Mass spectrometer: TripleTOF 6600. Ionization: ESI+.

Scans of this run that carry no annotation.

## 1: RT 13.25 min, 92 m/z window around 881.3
> 716.580: 100.0
> 658.531: 95.8
> 727.581: 92.4
> 752.549: 89.6
> 682.644: 89.5
> 753.522: 85.4
> 825.544: 80.5
> 772.601: 77.9
> 766.589: 77.6
> 691.510: 73.7

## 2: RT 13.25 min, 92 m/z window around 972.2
> 801.556: 100.0
> 828.490: 79.9
> 783.811: 77.7
> 682.635: 75.8
> 736.497: 71.9
> 837.421: 65.7
> 810.465: 64.6
> 784.552: 63.6
> 758.709: 62.5
> 751.576: 62.3

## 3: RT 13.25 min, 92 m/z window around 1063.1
> 855.521: 100.0
> 901.464: 79.5
> 864.399: 71.3
> 821.584: 69.5
> 853.491: 67.7
> 893.529: 65.9
> 824.451: 63.3
> 791.696: 62.1
> 976.433: 62.0
> 848.572: 61.0

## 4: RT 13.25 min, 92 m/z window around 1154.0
> 1063.364: 100.0
> 936.384: 86.6
> 1047.412: 76.4
> 969.382: 73.4
> 911.446: 71.2
> 843.606: 68.5
> 835.407: 68.2
> 1005.431: 67.3
> 1006.526: 67.3
> 912.422: 64.1

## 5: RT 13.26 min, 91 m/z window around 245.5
> 269.955: 100.0
> 271.953: 82.1
> 223.061: 32.7
> 182.960: 31.6
> 279.156: 28.8
> 223.986: 26.1
> 149.020: 22.5
> 239.085: 21.9
> 281.047: 20.6
> 217.103: 20.4

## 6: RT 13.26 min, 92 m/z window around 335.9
> 281.048: 100.0
> 297.079: 71.8
> 301.137: 55.6
> 376.256: 54.2
> 282.048: 29.9
> 299.072: 24.6
> 298.080: 21.5
> 283.045: 19.5
> 313.901: 18.9
> 360.884: 17.2

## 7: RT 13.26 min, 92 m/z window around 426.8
> 398.237: 100.0
> 421.313: 56.6
> 435.303: 51.7
> 376.257: 46.2
> 399.243: 17.0
> 436.304: 13.9
> 441.792: 11.3
> 377.259: 9.8
> 422.317: 9.7
> 399.339: 7.1

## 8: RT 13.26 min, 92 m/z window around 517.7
> 441.798: 100.0
> 445.792: 84.1
> 442.798: 37.7
> 449.785: 31.2
> 443.798: 28.0
> 371.793: 24.5
> 446.794: 23.6
> 447.793: 16.1
> 482.824: 14.5
> 459.807: 14.1

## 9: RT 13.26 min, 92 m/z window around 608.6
> 355.067: 100.0
> 615.132: 98.6
> 555.773: 84.6
> 357.063: 80.6
> 577.115: 79.2
> 552.761: 70.7
> 498.741: 69.0
> 214.913: 65.4
> 568.678: 64.7
> 557.698: 64.1

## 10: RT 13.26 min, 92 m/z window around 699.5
> 655.633: 100.0
> 630.689: 98.1
> 641.735: 69.2
> 556.722: 69.1
> 587.762: 66.3
> 533.759: 63.2
> 595.666: 62.0
> 651.655: 59.8
> 621.647: 58.4
> 606.546: 57.7

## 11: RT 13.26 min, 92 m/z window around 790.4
> 690.650: 100.0
> 687.617: 80.4
> 652.668: 75.6
> 700.684: 72.8
> 675.626: 71.4
> 661.680: 70.7
> 558.689: 70.0
> 707.728: 64.7
> 716.603: 62.3
> 583.704: 61.3

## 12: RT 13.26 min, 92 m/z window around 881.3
> 799.492: 100.0
> 804.547: 93.6
> 679.626: 92.2
> 647.569: 81.0
> 707.620: 78.4
> 633.677: 71.2
> 797.643: 66.6
> 716.619: 66.3
> 922.017: 60.8
> 731.614: 60.6

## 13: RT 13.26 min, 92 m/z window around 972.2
> 820.632: 100.0
> 715.646: 89.9
> 791.649: 87.3
> 694.823: 85.2
> 649.617: 82.4
> 742.665: 77.5
> 848.487: 75.3
> 734.577: 70.1
> 728.509: 69.8
> 863.394: 68.4

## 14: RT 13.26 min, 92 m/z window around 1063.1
> 843.479: 100.0
> 837.460: 92.5
> 798.557: 90.3
> 937.452: 60.3
> 893.699: 58.8
> 872.486: 58.1
> 864.485: 57.9
> 855.458: 57.6
> 845.481: 57.2
> 938.564: 56.5

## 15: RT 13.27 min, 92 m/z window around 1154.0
> 987.387: 100.0
> 996.352: 71.7
> 931.423: 69.4
> 972.419: 63.8
> 964.391: 63.5
> 921.523: 62.1
> 863.592: 60.1
> 932.515: 59.0
> 1013.455: 57.9
> 1003.359: 57.6

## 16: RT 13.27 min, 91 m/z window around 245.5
> 269.954: 100.0
> 271.952: 87.1
> 223.060: 35.0
> 182.958: 30.2
> 279.155: 27.6
> 149.020: 25.4
> 223.986: 25.3
> 217.104: 23.5
> 281.047: 22.2
> 205.083: 20.4

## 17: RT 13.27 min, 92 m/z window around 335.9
> 281.047: 100.0
> 297.079: 57.5
> 301.139: 55.6
> 299.068: 27.3
> 282.048: 27.1
> 376.257: 27.1
> 283.046: 16.4
> 360.885: 14.6
> 298.079: 14.6
> 313.903: 14.1

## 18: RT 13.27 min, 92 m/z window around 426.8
> 398.237: 100.0
> 435.305: 57.0
> 421.314: 54.9
> 376.257: 37.9
> 399.239: 27.3
> 441.798: 24.9
> 422.320: 19.1
> 445.792: 18.5
> 436.309: 17.8
> 449.788: 16.5

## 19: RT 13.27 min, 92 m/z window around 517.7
> 441.798: 100.0
> 445.792: 87.4
> 442.797: 40.1
> 443.796: 32.5
> 449.787: 29.3
> 446.791: 29.2
> 371.791: 28.8
> 459.807: 17.4
> 482.825: 15.4
> 463.801: 14.3

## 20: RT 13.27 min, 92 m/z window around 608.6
> 355.071: 100.0
> 552.694: 77.0
> 459.716: 53.4
> 511.783: 51.5
> 288.915: 50.8
> 509.785: 48.2
> 532.685: 46.0
> 489.727: 45.7
> 554.729: 45.2
> 562.753: 43.9

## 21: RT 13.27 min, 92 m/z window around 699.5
> 554.722: 100.0
> 579.709: 95.8
> 595.654: 90.7
> 590.676: 83.8
> 584.735: 83.4
> 611.671: 82.0
> 214.912: 73.9
> 636.727: 73.6
> 531.653: 73.4
> 646.668: 70.8

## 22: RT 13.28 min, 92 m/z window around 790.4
> 686.627: 100.0
> 643.570: 84.1
> 680.555: 68.1
> 629.767: 63.0
> 651.621: 61.5
> 645.619: 51.0
> 616.606: 49.9
> 757.642: 49.8
> 740.652: 49.2
> 723.636: 48.6

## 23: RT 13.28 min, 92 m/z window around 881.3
> 679.651: 100.0
> 695.567: 89.3
> 724.589: 85.0
> 747.643: 83.3
> 805.614: 83.3
> 731.555: 73.2
> 671.640: 73.1
> 644.606: 71.6
> 722.634: 63.7
> 717.589: 54.4

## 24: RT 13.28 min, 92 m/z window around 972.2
> 860.482: 100.0
> 877.565: 63.1
> 858.438: 62.4
> 835.562: 61.6
> 823.492: 61.1
> 800.498: 60.3
> 853.696: 56.0
> 817.519: 54.8
> 814.434: 54.7
> 774.553: 53.4

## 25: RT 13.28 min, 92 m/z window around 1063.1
> 785.518: 100.0
> 752.597: 91.4
> 882.486: 70.7
> 896.553: 67.7
> 886.428: 63.7
> 858.697: 62.7
> 848.558: 62.4
> 794.573: 60.4
> 977.478: 59.5
> 973.504: 59.4

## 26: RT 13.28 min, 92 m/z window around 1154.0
> 970.394: 100.0
> 912.631: 80.8
> 969.424: 66.7
> 928.573: 58.7
> 842.543: 55.9
> 929.396: 52.2
> 914.407: 51.8
> 842.454: 49.7
> 884.527: 47.7
> 941.479: 46.0

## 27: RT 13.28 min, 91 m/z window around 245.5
> 269.954: 100.0
> 271.952: 84.4
> 223.061: 38.0
> 182.958: 33.7
> 279.155: 28.9
> 223.985: 28.2
> 214.914: 22.0
> 217.102: 22.0
> 149.020: 20.1
> 205.082: 19.3

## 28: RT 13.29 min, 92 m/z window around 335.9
> 281.047: 100.0
> 297.080: 66.4
> 301.137: 61.1
> 299.065: 27.8
> 282.045: 26.7
> 298.078: 21.0
> 283.045: 19.6
> 360.882: 16.6
> 358.886: 14.7
> 376.255: 14.6

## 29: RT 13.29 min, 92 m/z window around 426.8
> 398.239: 100.0
> 421.315: 61.9
> 435.305: 43.6
> 449.786: 33.1
> 376.255: 33.0
> 441.798: 32.4
> 445.796: 25.7
> 399.241: 25.6
> 371.792: 21.9
> 442.801: 20.8

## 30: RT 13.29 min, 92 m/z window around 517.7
> 441.796: 100.0
> 445.792: 83.1
> 442.797: 34.1
> 449.784: 33.9
> 446.793: 31.5
> 443.797: 26.9
> 371.792: 24.2
> 459.807: 18.8
> 482.823: 15.8
> 439.802: 14.2

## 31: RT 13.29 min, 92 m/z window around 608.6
> 355.062: 100.0
> 610.179: 82.8
> 520.653: 74.3
> 392.817: 70.2
> 555.724: 63.2
> 509.767: 62.7
> 449.775: 60.9
> 591.738: 60.5
> 442.794: 58.4
> 549.707: 58.4

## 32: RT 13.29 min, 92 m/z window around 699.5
> 549.710: 100.0
> 451.716: 74.7
> 461.794: 72.8
> 480.754: 68.8
> 611.623: 68.3
> 643.705: 63.7
> 662.633: 61.4
> 593.716: 61.1
> 418.875: 56.5
> 288.917: 55.4

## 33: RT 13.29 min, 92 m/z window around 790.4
> 580.733: 100.0
> 737.626: 92.8
> 666.714: 78.8
> 573.717: 76.0
> 569.611: 75.7
> 688.596: 70.5
> 700.545: 64.6
> 686.621: 64.0
> 615.695: 63.6
> 669.665: 63.2

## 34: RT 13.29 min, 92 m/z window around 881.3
> 784.555: 100.0
> 691.520: 66.3
> 678.579: 54.7
> 652.525: 53.7
> 721.675: 53.6
> 794.455: 53.3
> 752.669: 51.9
> 733.562: 51.2
> 697.619: 49.9
> 651.582: 48.2

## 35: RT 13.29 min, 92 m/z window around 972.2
> 779.564: 100.0
> 725.539: 82.7
> 818.592: 73.2
> 849.537: 67.1
> 818.435: 65.9
> 815.542: 65.8
> 763.519: 63.6
> 847.385: 59.6
> 790.484: 57.5
> 745.602: 55.9

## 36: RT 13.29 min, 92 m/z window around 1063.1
> 908.528: 100.0
> 846.478: 96.5
> 840.484: 84.2
> 884.428: 82.2
> 869.415: 73.4
> 834.536: 71.9
> 830.683: 71.7
> 827.654: 71.6
> 818.496: 71.2
> 889.491: 66.0

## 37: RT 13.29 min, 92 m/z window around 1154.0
> 825.542: 100.0
> 960.510: 88.6
> 1010.319: 71.1
> 975.665: 69.9
> 968.440: 69.6
> 929.703: 68.2
> 921.436: 67.9
> 911.540: 67.5
> 1023.277: 63.6
> 1011.482: 63.2

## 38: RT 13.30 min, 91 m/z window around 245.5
> 269.954: 100.0
> 271.953: 87.9
> 223.059: 38.7
> 182.958: 32.1
> 279.156: 28.2
> 149.020: 25.0
> 223.986: 24.3
> 273.951: 21.7
> 205.082: 21.3
> 217.102: 19.8

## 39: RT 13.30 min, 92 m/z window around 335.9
> 281.047: 100.0
> 297.078: 74.1
> 301.138: 61.6
> 299.066: 30.5
> 282.047: 25.9
> 360.884: 21.7
> 283.046: 20.7
> 298.080: 17.7
> 313.902: 17.7
> 358.888: 14.4

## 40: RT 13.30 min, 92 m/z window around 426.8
> 398.235: 100.0
> 421.315: 64.0
> 441.797: 44.8
> 376.256: 43.0
> 435.305: 42.7
> 449.783: 42.5
> 371.794: 29.1
> 445.789: 26.5
> 404.786: 21.0
> 389.803: 19.3

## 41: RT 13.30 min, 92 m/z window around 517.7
> 441.797: 100.0
> 445.792: 89.0
> 449.787: 42.0
> 442.800: 35.5
> 443.798: 27.3
> 371.794: 24.8
> 446.790: 22.6
> 459.809: 16.1
> 447.795: 16.1
> 463.801: 15.0

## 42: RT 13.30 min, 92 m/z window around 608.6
> 355.065: 100.0
> 533.728: 63.1
> 531.713: 63.0
> 511.765: 61.8
> 516.731: 58.4
> 617.141: 57.9
> 357.069: 57.7
> 431.752: 51.8
> 558.716: 51.3
> 513.746: 51.0

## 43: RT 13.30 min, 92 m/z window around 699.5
> 580.661: 100.0
> 552.647: 81.3
> 615.641: 74.4
> 581.656: 72.3
> 657.587: 70.9
> 582.650: 69.6
> 534.886: 69.3
> 458.734: 69.1
> 565.686: 65.8
> 575.596: 60.8

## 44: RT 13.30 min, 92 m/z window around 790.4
> 726.666: 100.0
> 670.579: 90.0
> 676.670: 75.4
> 595.664: 67.9
> 578.648: 66.9
> 695.658: 64.2
> 592.689: 62.1
> 668.646: 60.0
> 638.575: 58.6
> 633.628: 58.3

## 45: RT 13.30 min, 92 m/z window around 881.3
> 673.643: 100.0
> 750.656: 93.8
> 741.574: 85.5
> 794.688: 84.5
> 841.559: 82.8
> 800.624: 80.8
> 799.671: 76.7
> 700.587: 75.5
> 674.743: 74.1
> 829.575: 74.0

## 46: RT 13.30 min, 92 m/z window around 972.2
> 857.638: 100.0
> 853.558: 92.6
> 807.475: 90.1
> 820.553: 76.9
> 850.484: 71.1
> 811.601: 69.5
> 874.564: 64.9
> 851.464: 64.1
> 788.578: 61.6
> 780.460: 57.9

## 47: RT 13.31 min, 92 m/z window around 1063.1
> 894.521: 100.0
> 942.472: 93.3
> 776.640: 93.2
> 878.471: 90.1
> 895.523: 81.9
> 864.491: 80.4
> 848.576: 79.7
> 811.453: 77.9
> 810.629: 77.9
> 924.451: 73.9

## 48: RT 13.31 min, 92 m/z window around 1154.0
> 997.422: 100.0
> 926.664: 81.5
> 1016.526: 77.6
> 998.335: 77.0
> 927.556: 66.7
> 858.506: 64.2
> 1049.514: 63.1
> 975.390: 57.0
> 850.502: 56.8
> 1004.397: 54.1

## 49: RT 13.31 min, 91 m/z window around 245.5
> 269.955: 100.0
> 271.953: 95.2
> 223.060: 44.6
> 279.156: 35.8
> 182.959: 34.0
> 149.020: 31.4
> 223.987: 29.7
> 273.949: 26.3
> 217.103: 24.2
> 239.085: 23.6

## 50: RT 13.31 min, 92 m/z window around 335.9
> 281.047: 100.0
> 297.079: 79.2
> 301.137: 71.2
> 282.049: 24.9
> 298.080: 24.8
> 360.887: 20.8
> 283.045: 17.3
> 299.076: 16.9
> 313.903: 15.4
> 358.887: 15.2

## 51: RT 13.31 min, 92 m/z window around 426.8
> 421.316: 100.0
> 398.238: 95.8
> 441.800: 87.2
> 449.791: 76.6
> 445.790: 52.8
> 399.344: 52.2
> 371.789: 52.1
> 435.300: 51.5
> 376.253: 42.4
> 393.288: 40.3

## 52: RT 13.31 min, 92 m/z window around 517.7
> 441.796: 100.0
> 445.792: 84.6
> 442.797: 35.0
> 449.785: 34.4
> 446.791: 29.1
> 443.798: 28.5
> 371.792: 28.1
> 459.810: 22.6
> 447.795: 18.7
> 404.789: 15.7

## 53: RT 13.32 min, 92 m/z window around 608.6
> 530.720: 100.0
> 355.064: 81.6
> 609.273: 70.1
> 446.820: 67.0
> 442.806: 59.7
> 602.730: 57.4
> 555.744: 55.1
> 504.722: 52.5
> 581.829: 52.3
> 575.785: 52.1

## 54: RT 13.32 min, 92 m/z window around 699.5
> 601.682: 100.0
> 611.714: 94.5
> 610.739: 94.4
> 429.081: 92.4
> 588.665: 80.4
> 590.635: 77.4
> 631.693: 76.9
> 595.607: 74.6
> 558.726: 72.3
> 596.686: 68.5

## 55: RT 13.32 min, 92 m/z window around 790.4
> 681.599: 100.0
> 619.143: 59.0
> 704.608: 58.1
> 666.670: 51.8
> 708.597: 51.0
> 718.656: 48.9
> 644.591: 46.3
> 660.577: 44.5
> 674.721: 42.7
> 634.669: 41.4

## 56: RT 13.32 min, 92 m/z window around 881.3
> 691.693: 100.0
> 756.614: 98.4
> 610.686: 96.7
> 844.593: 91.0
> 786.775: 87.8
> 734.668: 84.9
> 655.660: 77.3
> 822.483: 64.2
> 714.584: 62.8
> 679.542: 58.3

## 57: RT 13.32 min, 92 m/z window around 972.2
> 866.533: 100.0
> 833.515: 72.7
> 791.553: 70.8
> 857.550: 70.0
> 914.747: 68.5
> 792.466: 63.8
> 874.639: 63.2
> 767.587: 62.7
> 932.616: 61.5
> 732.646: 61.3

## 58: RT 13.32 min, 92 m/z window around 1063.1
> 944.544: 100.0
> 937.462: 99.6
> 881.468: 96.6
> 901.487: 87.9
> 882.526: 87.0
> 859.583: 85.8
> 785.515: 82.1
> 962.648: 80.8
> 915.484: 78.8
> 904.503: 78.3

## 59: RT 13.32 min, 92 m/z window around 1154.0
> 828.546: 100.0
> 804.614: 94.8
> 898.450: 80.1
> 1010.441: 76.5
> 990.458: 71.5
> 831.501: 69.3
> 813.490: 68.6
> 1029.370: 68.6
> 801.661: 68.1
> 934.362: 65.3

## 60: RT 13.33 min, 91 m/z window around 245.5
> 269.954: 100.0
> 271.952: 92.7
> 223.059: 37.7
> 182.959: 34.0
> 279.156: 33.3
> 223.983: 27.4
> 281.047: 27.4
> 149.020: 27.3
> 217.103: 22.8
> 214.912: 21.6
